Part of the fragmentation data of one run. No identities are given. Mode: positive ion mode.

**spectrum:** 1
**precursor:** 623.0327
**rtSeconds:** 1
m/z (Th)|INTENSITY
125.9939|53
287.9485|56
289.9450|91
291.9429|58
331.9526|156
351.9603|113
393.9700|251
413.9774|149
415.9695|142
455.9883|215
457.9840|76
475.9934|233
477.9892|394
478.9885|55
540.0060|999
541.0091|116
558.0172|315
623.0322|862
$$$$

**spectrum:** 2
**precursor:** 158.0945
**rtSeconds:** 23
m/z (Th)|INTENSITY
95.0667|210
97.0718|50
100.0267|71
101.0656|76
112.0891|999
113.0695|73
113.0933|86
114.0858|57
115.0917|63
121.0646|58
158.0949|459
$$$$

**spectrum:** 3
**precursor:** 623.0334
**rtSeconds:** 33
m/z (Th)|INTENSITY
287.9510|72
289.9456|80
331.9517|153
351.9624|93
353.9578|66
373.9644|78
393.9701|266
413.9769|187
415.9742|172
455.9863|247
457.9858|90
475.9965|279
477.9897|417
478.9877|71
540.0071|999
541.0081|124
558.0181|348
623.0306|884
$$$$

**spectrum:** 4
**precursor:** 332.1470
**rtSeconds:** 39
m/z (Th)|INTENSITY
111.0687|67
112.0903|234
118.0905|147
125.0830|58
129.1053|66
136.0614|155
147.0578|60
147.1131|79
158.0947|999
159.0969|124
175.0722|75
182.0907|59
187.1498|70
197.1290|56
203.0586|85
236.1028|54
253.1448|73
261.0653|83
$$$$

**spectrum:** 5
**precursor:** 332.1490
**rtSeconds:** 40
m/z (Th)|INTENSITY
110.0790|59
112.0898|108
113.0721|53
115.0463|59
118.0893|53
136.0518|70
155.0867|99
156.0703|67
158.0953|999
159.0989|84
166.0627|60
166.0962|60
172.1101|180
174.0846|57
198.0850|71
203.0636|54
228.0986|108
252.1040|50
$$$$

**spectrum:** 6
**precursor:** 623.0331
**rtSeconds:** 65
m/z (Th)|INTENSITY
287.9470|51
289.9453|70
290.9252|52
331.9513|114
351.9577|90
353.9582|58
373.9611|50
393.9703|214
413.9744|138
415.9720|141
455.9877|192
457.9841|65
475.9955|224
477.9898|397
540.0069|999
541.0117|116
558.0165|321
623.0325|833
$$$$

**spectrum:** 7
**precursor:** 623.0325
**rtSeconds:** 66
m/z (Th)|INTENSITY
287.9495|49
289.9440|71
290.9255|58
291.9394|47
331.9548|116
351.9570|91
393.9704|224
413.9734|152
415.9707|177
455.9860|177
457.9811|61
475.9937|209
477.9897|384
478.9832|46
540.0060|999
541.0035|116
558.0164|352
623.0344|832
$$$$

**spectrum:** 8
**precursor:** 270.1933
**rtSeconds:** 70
m/z (Th)|INTENSITY
98.0642|178
113.1117|37
138.1334|28
139.1335|27
141.1054|68
142.0893|36
166.1197|105
182.1312|29
182.1660|26
183.1504|628
184.1534|50
206.1055|27
211.1447|999
212.1465|148
225.1774|31
253.1663|32
254.1492|31
270.1922|181
$$$$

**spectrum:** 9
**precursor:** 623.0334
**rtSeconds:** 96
m/z (Th)|INTENSITY
287.9471|59
289.9422|93
329.9601|56
331.9534|124
351.9566|93
353.9558|73
373.9649|57
393.9708|239
413.9757|139
415.9737|143
455.9886|212
457.9820|79
475.9928|240
477.9911|385
540.0057|999
541.0125|118
558.0179|374
623.0318|863
$$$$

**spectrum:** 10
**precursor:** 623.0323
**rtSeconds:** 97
m/z (Th)|INTENSITY
269.9352|52
289.9468|81
331.9551|119
351.9596|112
353.9553|55
393.9725|219
395.9680|53
413.9757|159
415.9709|156
455.9903|215
457.9855|72
475.9933|264
477.9882|402
478.9871|52
540.0066|999
541.0063|126
558.0174|318
623.0322|864
$$$$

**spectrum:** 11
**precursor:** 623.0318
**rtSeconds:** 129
m/z (Th)|INTENSITY
125.9966|57
289.9426|97
329.9574|54
331.9540|138
351.9584|112
352.9456|48
393.9715|255
413.9751|152
415.9702|153
455.9853|194
457.9860|92
475.9932|287
477.9887|404
478.9751|48
540.0065|999
541.0067|95
558.0160|331
623.0302|906
$$$$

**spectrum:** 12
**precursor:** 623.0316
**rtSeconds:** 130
m/z (Th)|INTENSITY
289.9418|72
331.9555|144
351.9595|122
353.9518|51
373.9659|55
393.9701|253
395.9708|64
413.9763|151
415.9706|140
455.9855|215
457.9833|66
475.9937|227
477.9899|389
478.9927|48
540.0067|999
541.0092|104
558.0171|332
623.0339|837
$$$$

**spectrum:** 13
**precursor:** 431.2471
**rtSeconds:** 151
m/z (Th)|INTENSITY
102.0598|276
118.0906|213
136.0807|116
143.1178|105
144.1048|101
155.0852|237
169.1417|159
173.0939|199
185.1621|106
189.1237|329
199.1859|132
201.0834|117
203.1140|112
204.1017|139
215.1389|999
216.1444|274
243.1368|756
300.1615|101
$$$$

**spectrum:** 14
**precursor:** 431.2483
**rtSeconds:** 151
m/z (Th)|INTENSITY
102.0556|200
118.0900|206
143.1246|169
155.0872|291
158.1221|108
169.1390|124
173.0915|391
183.0779|213
183.1134|162
184.0617|109
185.1684|270
187.0737|123
187.1044|109
189.1254|498
201.0913|213
215.1385|999
216.1419|123
243.1335|514
$$$$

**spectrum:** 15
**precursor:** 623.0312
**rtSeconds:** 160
m/z (Th)|INTENSITY
289.9413|66
331.9535|117
333.9514|50
351.9616|74
353.9574|74
393.9682|241
395.9668|51
413.9766|141
415.9742|134
455.9860|225
457.9879|64
475.9948|212
477.9892|334
540.0059|999
541.0103|120
558.0148|314
559.0191|75
623.0341|924
$$$$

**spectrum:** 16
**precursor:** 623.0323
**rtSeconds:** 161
m/z (Th)|INTENSITY
269.9403|68
289.9421|73
290.9291|53
329.9593|55
331.9512|106
351.9576|111
353.9584|52
393.9703|218
413.9743|153
415.9694|147
455.9889|223
457.9836|60
475.9959|219
477.9878|372
540.0065|999
541.0099|131
558.0173|357
623.0338|864
$$$$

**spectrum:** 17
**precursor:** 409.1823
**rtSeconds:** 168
m/z (Th)|INTENSITY
98.0971|28
103.0585|28
106.0276|23
110.0733|26
120.0850|44
136.0735|76
164.0735|25
166.0573|26
203.0961|31
210.1083|23
230.1419|46
238.0937|23
251.0932|31
323.1930|32
349.1839|370
350.1797|46
407.1875|999
409.1864|88
$$$$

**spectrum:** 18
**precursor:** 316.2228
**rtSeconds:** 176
m/z (Th)|INTENSITY
110.0672|107
114.0938|74
117.0620|79
141.1136|65
142.0889|118
146.1146|59
152.0777|63
157.1353|999
173.1337|70
184.0712|71
207.0732|69
216.0923|93
220.0773|65
226.1005|85
238.0919|88
245.1946|71
259.1093|64
299.0772|88
$$$$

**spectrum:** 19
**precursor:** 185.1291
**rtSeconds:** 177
m/z (Th)|INTENSITY
96.0868|32
115.0594|86
116.0664|45
124.0415|35
125.1110|57
131.9749|52
136.0791|42
137.0422|33
140.0353|47
144.0230|34
165.1455|45
167.0707|34
168.0708|76
182.0861|110
183.0936|999
$$$$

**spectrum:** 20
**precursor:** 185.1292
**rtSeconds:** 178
m/z (Th)|INTENSITY
99.0339|55
105.0361|58
107.0202|65
107.0393|57
110.0760|57
115.0384|66
115.0590|119
116.0621|53
120.0851|52
121.0830|75
131.0627|86
132.0364|64
135.9653|52
142.0649|57
156.0827|64
179.0694|57
182.0705|74
183.0942|999
$$$$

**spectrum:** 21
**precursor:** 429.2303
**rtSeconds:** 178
m/z (Th)|INTENSITY
116.0735|107
120.0857|112
138.0575|88
155.0867|102
156.0699|112
159.0850|86
187.1459|198
199.1048|91
201.1271|139
215.0902|113
215.1407|197
216.1381|91
229.1572|158
237.1164|107
238.1263|108
255.0664|999
256.0592|114
259.1075|86
$$$$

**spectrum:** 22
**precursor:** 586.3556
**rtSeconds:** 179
m/z (Th)|INTENSITY
136.0737|82
147.0771|143
187.1096|95
197.1330|87
200.1060|88
200.1426|999
201.1258|273
211.1092|106
213.1244|244
215.1412|134
228.1349|467
229.1246|150
246.1485|320
298.1382|82
341.1436|76
341.2242|129
584.2596|98
584.3129|91
$$$$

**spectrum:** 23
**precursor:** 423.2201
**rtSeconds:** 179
m/z (Th)|INTENSITY
103.0602|79
120.0837|999
121.0905|101
136.0775|89
143.1215|276
144.1225|69
156.0825|218
157.1106|67
161.0572|63
167.0818|66
176.0823|60
209.0943|102
225.1386|61
235.1076|63
253.1095|161
315.0879|63
421.2329|82
423.2231|97
$$$$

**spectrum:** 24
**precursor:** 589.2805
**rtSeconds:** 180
m/z (Th)|INTENSITY
116.0759|168
130.0529|135
136.0773|248
147.0792|215
173.1349|214
187.1435|134
200.1408|480
201.1202|644
202.1268|166
213.1269|999
228.1332|360
229.1156|375
230.0801|231
233.1403|140
246.1405|142
298.1372|132
341.2085|131
342.1928|136
$$$$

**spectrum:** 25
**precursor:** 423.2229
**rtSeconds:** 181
m/z (Th)|INTENSITY
103.0600|50
110.0738|67
116.0739|65
120.0833|999
121.0850|80
136.0797|95
143.1186|357
144.1181|54
156.0768|51
166.0892|53
186.0897|57
201.1004|50
227.1137|73
235.1066|70
253.1208|169
263.1073|59
272.1212|50
331.2253|52
$$$$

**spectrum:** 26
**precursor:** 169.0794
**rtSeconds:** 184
m/z (Th)|INTENSITY
108.0579|15
115.0594|169
116.0604|54
119.0061|14
120.0250|21
121.0872|15
124.0899|22
142.0678|64
145.0430|15
167.0689|16
169.0782|999
$$$$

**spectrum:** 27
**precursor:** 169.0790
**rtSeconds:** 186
m/z (Th)|INTENSITY
98.0669|16
103.0565|16
110.0763|18
115.0579|202
116.0609|44
125.0731|16
126.0713|17
136.0806|17
139.1296|17
142.0648|41
143.0719|16
144.0684|16
147.0221|18
151.0255|28
160.0785|24
167.0263|17
167.0490|19
169.0793|999
$$$$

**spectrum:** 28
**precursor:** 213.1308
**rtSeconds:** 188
m/z (Th)|INTENSITY
103.0605|62
110.0488|188
110.0741|943
120.0823|110
122.0669|68
129.1079|77
153.1050|84
155.1232|74
156.0793|999
157.0821|76
166.0658|105
175.1199|80
181.1077|160
185.0714|164
192.0773|83
195.0993|92
208.1145|64
209.1039|273
$$$$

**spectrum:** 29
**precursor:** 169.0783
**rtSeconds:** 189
m/z (Th)|INTENSITY
96.0434|14
98.0007|12
107.0401|13
107.0552|16
112.9923|16
115.0152|14
115.0419|34
115.0601|145
116.0571|20
116.9747|12
122.0764|16
129.0689|13
140.0528|14
142.0670|79
151.0248|15
161.0537|14
166.1022|13
169.0776|999
$$$$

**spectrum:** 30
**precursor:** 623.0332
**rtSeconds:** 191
m/z (Th)|INTENSITY
269.9395|81
289.9437|80
290.9319|60
331.9539|158
333.9518|59
351.9597|123
393.9704|249
413.9772|141
415.9743|168
455.9876|222
457.9844|58
475.9937|262
477.9882|377
540.0057|999
541.0037|111
558.0174|340
559.0202|58
623.0323|937
$$$$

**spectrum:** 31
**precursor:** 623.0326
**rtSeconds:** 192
m/z (Th)|INTENSITY
289.9445|78
290.9286|64
291.9405|66
331.9550|135
351.9599|101
353.9490|70
393.9707|245
395.9656|73
413.9780|159
415.9718|157
455.9887|213
457.9819|78
475.9912|234
477.9879|381
540.0077|999
541.0045|104
558.0175|350
623.0313|956
$$$$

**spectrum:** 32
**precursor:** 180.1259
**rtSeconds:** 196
m/z (Th)|INTENSITY
98.0530|70
112.0879|101
114.0988|142
115.0908|226
116.0753|361
129.1091|66
130.0942|117
137.1095|67
139.1268|91
144.1024|93
145.1126|78
158.0948|404
160.0963|79
166.1303|70
169.1058|79
172.1030|81
175.1178|999
176.1221|83
$$$$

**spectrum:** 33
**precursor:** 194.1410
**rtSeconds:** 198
m/z (Th)|INTENSITY
110.0740|74
112.0923|55
116.0694|136
130.1031|206
134.0945|53
135.0495|115
135.0936|72
136.0878|56
136.1112|80
142.1024|132
144.1068|107
152.1151|46
154.0291|47
158.0914|121
159.0999|49
175.1218|999
176.1242|119
180.1069|48
$$$$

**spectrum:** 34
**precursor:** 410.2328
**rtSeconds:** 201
m/z (Th)|INTENSITY
116.0762|210
120.0851|220
129.1078|312
130.0923|346
136.0796|999
147.1143|360
159.1139|270
175.1222|208
187.1459|686
197.1339|375
199.1077|330
215.1375|387
233.1306|337
234.1252|216
237.1220|554
248.1642|512
314.1684|440
345.2133|686
$$$$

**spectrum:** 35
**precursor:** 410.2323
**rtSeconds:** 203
m/z (Th)|INTENSITY
110.0763|326
120.0818|445
129.1053|411
130.0915|287
136.0773|626
147.1126|298
161.0944|263
171.1160|292
187.1481|445
189.0922|262
197.1323|411
215.1396|460
233.1305|342
237.1240|515
244.0933|317
314.1697|273
332.1369|999
345.2122|587
$$$$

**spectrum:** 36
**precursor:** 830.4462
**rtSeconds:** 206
m/z (Th)|INTENSITY
185.1294|54
211.0989|34
245.0970|204
265.1227|73
285.1555|45
298.1731|124
298.2118|51
356.1895|40
362.1726|999
363.1777|218
364.1772|37
452.2361|44
469.2652|54
476.2064|47
477.2241|39
533.2341|42
646.3307|51
830.4487|100
$$$$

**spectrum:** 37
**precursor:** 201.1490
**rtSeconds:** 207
m/z (Th)|INTENSITY
110.0756|157
112.0929|106
113.1160|67
115.0844|79
116.0752|147
120.0855|66
130.0707|66
130.0973|102
132.0856|100
141.1053|96
144.0838|77
156.1235|88
157.1109|108
158.0951|425
172.1093|98
175.0912|67
175.1206|999
199.0854|65
$$$$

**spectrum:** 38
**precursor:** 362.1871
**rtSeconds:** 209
m/z (Th)|INTENSITY
110.0737|92
120.0828|201
129.0995|114
136.0780|87
144.1057|83
147.1169|99
161.1355|84
162.0902|95
173.1263|74
175.1251|75
201.1238|80
207.1088|103
244.0930|99
245.1125|381
246.1108|74
316.1828|999
317.1872|222
360.1683|652
$$$$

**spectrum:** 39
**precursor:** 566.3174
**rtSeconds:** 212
m/z (Th)|INTENSITY
110.0740|149
120.0846|163
161.0962|379
166.0885|440
171.0775|205
185.1670|999
186.1716|121
189.0895|638
201.1262|265
207.1116|173
213.1611|815
214.1694|116
215.1437|144
235.0987|184
253.1161|518
296.2016|133
314.2033|121
354.1620|160
$$$$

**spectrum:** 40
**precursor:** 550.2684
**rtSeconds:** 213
m/z (Th)|INTENSITY
132.1063|173
156.0803|170
159.0779|253
187.1485|194
215.1400|141
225.1004|343
233.1536|252
235.0903|148
253.0883|247
272.1639|230
317.2300|189
335.2360|815
336.2406|321
366.1818|138
460.2505|999
461.2539|226
462.2535|137
478.2620|430
$$$$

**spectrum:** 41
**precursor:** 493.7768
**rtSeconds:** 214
m/z (Th)|INTENSITY
110.0760|287
120.0842|352
129.1073|159
136.0795|293
157.1362|999
175.1184|302
181.1006|145
183.1169|196
185.1304|420
197.1305|195
208.0643|144
215.1390|308
263.1360|219
335.2182|142
426.2507|155
454.2559|161
454.2804|174
460.2397|153
$$$$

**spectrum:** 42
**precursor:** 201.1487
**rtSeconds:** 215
m/z (Th)|INTENSITY
98.0640|64
106.9944|106
110.0739|260
112.0879|92
116.0767|61
125.0070|120
129.1095|93
130.0896|400
141.1063|63
142.1004|105
147.1158|132
155.0839|56
169.1373|54
172.1105|999
173.1061|60
175.1220|119
180.1135|63
189.1346|356
$$$$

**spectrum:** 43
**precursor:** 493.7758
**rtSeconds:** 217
m/z (Th)|INTENSITY
110.0701|54
143.1228|51
157.1355|999
158.1358|82
171.1140|76
175.1213|213
181.1003|86
185.1301|444
186.1361|56
199.1817|56
237.1246|60
245.0979|54
257.1612|59
274.1898|82
285.1546|96
437.2509|140
454.2757|233
455.2735|68
$$$$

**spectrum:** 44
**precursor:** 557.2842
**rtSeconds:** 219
m/z (Th)|INTENSITY
120.0858|101
129.1062|103
203.1180|234
229.1601|118
230.1554|95
267.1135|259
268.1227|109
295.1086|95
314.1749|121
345.2112|167
442.2646|483
443.2677|174
462.2614|140
508.2477|124
524.2468|93
536.2346|138
554.2451|999
555.2493|598
$$$$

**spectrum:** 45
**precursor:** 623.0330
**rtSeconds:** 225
m/z (Th)|INTENSITY
289.9431|103
290.9289|54
329.9597|48
331.9540|119
351.9611|103
353.9548|53
393.9687|225
413.9783|182
415.9727|148
455.9879|191
457.9833|74
475.9947|268
477.9886|393
478.9863|49
540.0074|999
541.0085|118
558.0164|357
623.0320|875
$$$$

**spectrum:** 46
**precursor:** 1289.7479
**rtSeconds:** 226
m/z (Th)|INTENSITY
462.2662|999
463.2188|70
463.2767|356
464.2807|74
480.2842|351
481.2622|170
498.2855|429
499.2906|168
500.2948|68
516.2987|654
517.3021|196
518.3030|84
773.4700|60
774.4838|73
1031.5923|377
1032.5930|270
1033.5485|65
1033.6033|123
$$$$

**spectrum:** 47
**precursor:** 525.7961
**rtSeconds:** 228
m/z (Th)|INTENSITY
120.0841|277
129.1021|163
144.1045|134
161.1321|280
169.1733|150
185.1657|999
186.1670|156
187.1437|123
197.1287|291
207.1132|150
213.1622|515
215.1427|109
235.1089|115
244.0946|150
260.2000|142
331.2332|147
462.2631|110
503.2808|197
$$$$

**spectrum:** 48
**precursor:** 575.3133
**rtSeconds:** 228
m/z (Th)|INTENSITY
110.0778|68
120.0860|39
129.1087|43
136.0820|34
159.1190|54
169.1720|74
197.1278|44
197.1648|149
215.1035|41
225.1607|166
253.1180|71
308.1936|45
326.2084|39
395.2276|41
450.2994|281
451.3039|117
462.2703|44
575.3143|999
$$$$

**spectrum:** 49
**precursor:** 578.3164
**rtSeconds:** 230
m/z (Th)|INTENSITY
120.0823|179
161.0947|128
166.0876|374
169.1711|757
170.1752|152
187.1122|130
189.0895|229
197.1666|999
198.1733|204
199.1491|120
225.1594|823
226.1657|158
235.1094|120
253.1211|320
280.1991|138
308.1957|256
354.1688|143
462.2631|195
$$$$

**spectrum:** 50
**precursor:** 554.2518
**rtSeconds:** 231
m/z (Th)|INTENSITY
110.0739|67
144.1055|120
148.0071|48
187.1489|36
199.1508|34
199.1810|32
211.1840|34
214.1180|33
229.1525|38
239.1379|30
500.2123|72
518.2220|125
519.2222|47
536.2309|185
537.2424|84
538.2403|38
551.3085|35
554.2435|999
$$$$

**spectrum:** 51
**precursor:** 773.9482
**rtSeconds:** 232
m/z (Th)|INTENSITY
199.1499|29
208.0660|25
319.2428|24
337.2527|99
338.2520|23
382.2038|41
462.2659|999
463.2700|331
464.2677|85
465.2721|28
480.2771|139
481.2794|42
498.2857|40
499.2893|21
$$$$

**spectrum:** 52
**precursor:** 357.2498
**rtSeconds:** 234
m/z (Th)|INTENSITY
110.0744|351
132.0808|185
147.1189|188
156.0769|212
183.1870|114
199.1825|999
200.1415|261
200.1806|221
201.1413|335
227.1774|239
228.1341|450
229.1340|182
245.1782|443
257.1273|331
260.1943|185
341.2182|159
342.1315|123
344.1943|121
$$$$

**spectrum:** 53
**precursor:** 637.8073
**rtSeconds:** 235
m/z (Th)|INTENSITY
114.0682|46
120.0831|205
121.0850|63
185.0965|48
199.1102|68
213.1238|46
217.1183|999
218.1221|106
219.1147|43
267.1496|290
268.1524|88
286.1414|73
295.1420|167
304.1475|159
319.1256|57
366.1793|72
435.2012|47
462.2649|52
$$$$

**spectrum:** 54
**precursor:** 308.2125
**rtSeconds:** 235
m/z (Th)|INTENSITY
128.1111|104
130.0888|101
147.1205|112
156.1183|95
172.1084|306
173.1314|715
189.1321|100
199.1792|325
200.1841|92
206.0813|98
213.1670|71
263.0820|999
264.0846|127
281.0902|323
282.1002|65
285.1891|105
288.1977|106
302.2104|213
$$$$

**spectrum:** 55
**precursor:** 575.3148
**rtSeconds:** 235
m/z (Th)|INTENSITY
120.0872|64
126.0252|36
129.1045|54
136.0789|49
156.0764|34
173.1319|38
187.1060|45
197.1665|47
199.1420|40
201.1248|44
234.1514|35
246.1302|31
338.2478|37
450.2369|55
450.2959|286
451.3089|89
462.2409|34
575.3140|999
$$$$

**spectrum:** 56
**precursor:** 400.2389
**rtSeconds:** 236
m/z (Th)|INTENSITY
110.0768|156
112.0905|128
120.0840|999
143.1218|618
157.0976|294
167.0827|107
171.1117|209
173.1315|311
175.1142|144
185.0918|256
201.1243|135
212.1390|172
255.1492|290
272.1703|191
298.1750|110
329.1880|117
367.1979|412
368.1935|135
$$$$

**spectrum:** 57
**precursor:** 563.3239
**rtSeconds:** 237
m/z (Th)|INTENSITY
110.0764|77
120.0850|67
129.1068|83
144.1045|66
156.0797|41
157.1378|44
229.1589|46
420.2938|116
436.2859|44
437.3286|39
438.3095|311
439.3103|92
545.3203|100
546.3167|64
560.2571|45
561.2756|45
561.3221|40
563.3239|999
$$$$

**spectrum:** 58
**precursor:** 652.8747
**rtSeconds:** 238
m/z (Th)|INTENSITY
136.0791|102
175.1237|94
185.1664|115
199.1835|612
200.1860|69
213.1616|184
227.1777|999
228.1805|166
263.1408|80
326.2419|67
340.2596|292
341.2634|86
376.2148|60
387.2006|60
411.3392|61
439.3287|77
489.3060|63
588.2815|169
$$$$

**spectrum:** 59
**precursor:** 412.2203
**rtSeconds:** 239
m/z (Th)|INTENSITY
110.0721|161
120.0858|436
121.0876|108
129.0980|100
132.0857|140
136.0801|339
156.0777|103
166.0910|150
172.1095|208
178.1024|100
193.0975|129
195.1214|100
207.1196|106
208.1036|98
234.1308|121
237.1266|164
381.2107|999
382.2137|131
$$$$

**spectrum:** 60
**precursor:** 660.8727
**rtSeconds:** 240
m/z (Th)|INTENSITY
136.0789|109
175.1198|109
184.0770|114
185.1636|105
199.1592|162
199.1840|528
213.1562|274
227.1089|100
227.1776|999
277.1600|118
340.2564|250
341.2660|90
439.3409|90
462.2692|133
478.2629|95
484.3043|115
657.3218|93
659.3055|99
$$$$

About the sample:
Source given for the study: animalia
Acquired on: maXis
Preparation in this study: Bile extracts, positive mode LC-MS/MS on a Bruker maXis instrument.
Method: positive mode LC-MS/MS, maXis
Material: bile
Data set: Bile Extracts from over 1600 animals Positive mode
